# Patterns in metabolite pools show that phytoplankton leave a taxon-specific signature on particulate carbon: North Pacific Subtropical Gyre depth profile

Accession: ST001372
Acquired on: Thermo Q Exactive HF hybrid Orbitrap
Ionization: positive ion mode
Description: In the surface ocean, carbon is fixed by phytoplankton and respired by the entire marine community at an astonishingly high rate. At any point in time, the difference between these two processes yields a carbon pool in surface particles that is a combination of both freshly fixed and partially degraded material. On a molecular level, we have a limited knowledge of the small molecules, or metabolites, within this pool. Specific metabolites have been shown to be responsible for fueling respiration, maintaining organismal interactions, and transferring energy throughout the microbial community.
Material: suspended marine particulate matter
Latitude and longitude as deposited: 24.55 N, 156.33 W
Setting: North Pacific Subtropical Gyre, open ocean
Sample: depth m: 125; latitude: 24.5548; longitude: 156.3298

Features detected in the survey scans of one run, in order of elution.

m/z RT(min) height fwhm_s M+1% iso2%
438.028 0.90 7.7e4 1 - -
216.645 0.90 7.1e4 2 - -
287.651 0.90 6.9e4 1 - -
209.637 0.90 6.7e4 1 - -
156.102 0.90 6.4e4 1 - -
223.142 0.90 6.3e4 2 - -
237.158 0.90 5.6e4 2 - -
177.132 0.90 5.6e4 3 - -
223.652 0.90 5.0e4 1 - -
204.079 0.91 3.5e5 1 - -
184.133 0.91 3.0e5 2 - -
180.124 0.91 2.5e5 2 - -
163.123 0.91 2.2e5 2 - -
130.050 0.91 2.0e5 2 - -
110.061 0.91 1.8e5 2 - -
182.068 0.91 1.7e5 1 - -
242.150 0.91 1.4e5 1 - -
246.182 0.91 1.4e5 2 - -
183.077 0.91 1.3e5 1 - -
126.067 0.91 1.2e5 2 - -
195.129 0.91 1.1e5 3 - -
188.121 0.91 1.1e5 2 - -
345.046 0.91 1.0e5 1 - -
201.627 0.91 9.5e4 2 - -
178.087 0.91 8.0e4 1 - -
273.156 0.91 8.0e4 2 - -
223.640 0.91 7.5e4 4 - -
147.113 0.91 6.2e4 2 - -
191.111 0.91 5.7e4 1 - -
123.117 0.91 5.4e4 4 - -
310.176 0.91 5.1e4 1 - -
331.234 0.91 4.9e4 5 - -
317.219 0.91 4.5e4 2 - -
138.092 0.91 3.9e4 1 - -
258.145 0.91 4.5e5 2 - -
260.197 0.91 2.3e5 4 - -
127.033 0.91 1.5e5 2 - -
250.600 0.91 1.3e5 2 - -
116.053 0.91 1.2e5 2 - -
137.059 0.91 1.2e5 2 - -
209.127 0.91 1.2e5 3 - -
375.199 0.91 1.1e5 1 - -
287.136 0.91 9.5e4 1 - -
244.166 0.91 8.4e4 4 - -
359.266 0.91 7.8e4 1 - -
225.645 0.91 6.2e4 4 - -
345.225 0.91 5.0e4 1 - -
186.124 0.91 4.8e4 2 - -
244.154 0.91 4.8e4 1 - -
288.203 0.92 4.4e5 2 - -
147.594 0.92 1.6e5 2 - -
120.081 0.92 1.5e5 3 - -
280.674 0.92 1.1e5 3 - -
200.121 0.92 2.0e5 3 - -
169.036 0.92 1.3e5 1 - -
260.161 0.92 1.1e5 3 - -
227.139 0.92 6.4e4 1 - -
144.004 0.92 4.9e4 15 - -
366.722 0.92 4.1e4 3 - -
220.032 0.93 4.3e5 2 - -
325.089 0.93 3.6e5 1 - -
190.013 0.93 3.0e5 2 - -
135.030 0.93 2.9e5 2 - -
196.155 0.93 2.4e5 1 - -
189.053 0.93 2.4e5 2 - -
219.072 0.93 2.0e5 1 - -
236.009 0.93 1.9e5 2 - -
189.005 0.93 1.9e5 2 - -
107.550 0.93 1.7e5 2 - -
154.073 0.93 1.6e5 2 - -
186.055 0.93 1.5e5 2 - -
110.035 0.93 1.3e5 1 - -
235.049 0.93 1.2e5 2 - -
261.058 0.93 1.2e5 2 - -
267.962 0.93 1.2e5 2 - -
227.082 0.93 1.2e5 2 - -
113.035 0.93 1.1e5 2 - -
175.036 0.93 1.1e5 1 - -
204.066 0.93 1.1e5 2 - -
238.042 0.93 8.6e4 1 - -
167.023 0.93 8.4e4 2 - -
198.063 0.93 8.4e4 2 - -
269.959 0.93 8.3e4 1 - -
191.034 0.93 7.4e4 2 - -
347.915 0.93 6.8e4 1 - -
251.029 0.93 5.6e4 1 - -
128.046 0.93 5.4e4 1 - -
247.129 0.93 5.1e4 2 - -
142.010 0.93 5.1e4 15 - -
181.109 0.93 4.8e4 2 - -
90.056 0.93 3.7e4 2 - -
224.078 0.94 3.8e5 2 - -
256.984 0.94 2.2e5 13 - -
198.149 0.94 2.1e5 3 - -
313.052 0.94 1.2e5 1 - -
186.149 0.94 1.2e5 2 - -
229.958 0.94 1.2e5 14 - -
151.049 0.94 1.1e5 1 - -
246.060 0.94 7.8e4 1 - -
272.203 0.94 7.4e4 1 - -
